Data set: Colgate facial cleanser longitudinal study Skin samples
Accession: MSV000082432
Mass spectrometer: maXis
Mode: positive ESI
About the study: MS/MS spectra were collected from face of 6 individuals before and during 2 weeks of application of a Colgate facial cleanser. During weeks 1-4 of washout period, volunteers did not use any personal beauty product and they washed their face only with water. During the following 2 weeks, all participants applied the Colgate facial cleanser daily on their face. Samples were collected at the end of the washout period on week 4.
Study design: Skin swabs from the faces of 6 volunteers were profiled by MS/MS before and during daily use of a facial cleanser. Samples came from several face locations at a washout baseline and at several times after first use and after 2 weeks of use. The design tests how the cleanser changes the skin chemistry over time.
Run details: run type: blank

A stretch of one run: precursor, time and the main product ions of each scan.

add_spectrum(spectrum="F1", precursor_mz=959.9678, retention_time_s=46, Mz=[365.9452, 435.7495, 451.9489, 483.9884, 566.8392, 600.9412, 742.3576, 789.9788, 957.9843, 959.9663], height=[5, 5, 8, 5, 7, 5, 10, 11, 16, 100])

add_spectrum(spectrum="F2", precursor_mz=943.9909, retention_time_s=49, Mz=[175.0020, 255.1208, 265.0704, 295.1069, 617.0415, 660.3689, 902.0258, 930.3038, 940.9788, 943.9910], height=[5, 5, 6, 6, 5, 5, 5, 4, 7, 100])

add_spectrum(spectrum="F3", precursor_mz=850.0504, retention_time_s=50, Mz=[276.9808, 299.9265, 359.9672, 543.9608, 563.9743, 675.9830, 808.0085, 809.0070, 810.0147, 850.0618], height=[8, 9, 9, 9, 21, 12, 100, 29, 15, 33])

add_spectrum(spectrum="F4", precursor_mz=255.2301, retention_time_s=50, Mz=[111.0841, 115.0743, 123.1138, 125.1357, 149.1313, 185.1567, 199.1721, 219.2059, 220.2151, 237.2182], height=[31, 27, 46, 28, 36, 33, 29, 88, 30, 100])

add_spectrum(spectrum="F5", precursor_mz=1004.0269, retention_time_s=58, Mz=[84.9107, 173.0299, 271.1634, 280.2267, 301.2127, 589.3752, 737.1588, 943.9844, 945.0077, 945.9671], height=[7, 8, 7, 8, 9, 8, 9, 100, 25, 10])

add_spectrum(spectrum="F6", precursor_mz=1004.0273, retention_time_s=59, Mz=[82.9467, 83.0213, 312.1969, 943.9944, 944.9694, 945.0176, 945.9973], height=[5, 5, 4, 100, 17, 16, 6])

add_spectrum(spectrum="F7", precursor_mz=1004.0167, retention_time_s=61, Mz=[80.0487, 311.1887, 316.2321, 541.4284, 675.5906, 907.2620, 922.9753, 943.9854, 944.9897, 945.9798], height=[18, 20, 16, 12, 9, 11, 10, 100, 33, 11])

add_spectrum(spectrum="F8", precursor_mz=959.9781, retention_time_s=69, Mz=[297.1683, 311.1779, 419.2525, 421.0363, 541.9382, 565.9805, 578.8414, 703.1733, 705.4040, 958.0310], height=[63, 85, 56, 44, 51, 58, 50, 100, 60, 64])

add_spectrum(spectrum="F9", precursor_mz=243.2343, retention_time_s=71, Mz=[95.0904, 184.1427, 191.1755, 206.2043, 223.2132, 225.2175], height=[98, 100, 100, 48, 92, 45])

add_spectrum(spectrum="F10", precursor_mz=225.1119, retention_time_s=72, Mz=[167.1387, 168.1020, 172.9454, 209.1817, 225.1145], height=[29, 18, 21, 5, 100])

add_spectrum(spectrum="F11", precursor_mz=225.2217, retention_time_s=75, Mz=[85.0977, 95.0889, 109.1009, 125.0541, 127.0659, 138.1331, 149.1000, 154.9878, 159.9753, 177.9771], height=[32, 35, 100, 39, 8, 28, 41, 43, 33, 24])

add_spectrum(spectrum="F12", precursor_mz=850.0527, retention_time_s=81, Mz=[225.9279, 247.9225, 583.9717, 675.9510, 676.0154, 676.9955, 807.9489, 808.0116, 809.0127, 850.0500], height=[8, 8, 10, 10, 8, 12, 24, 100, 23, 32])
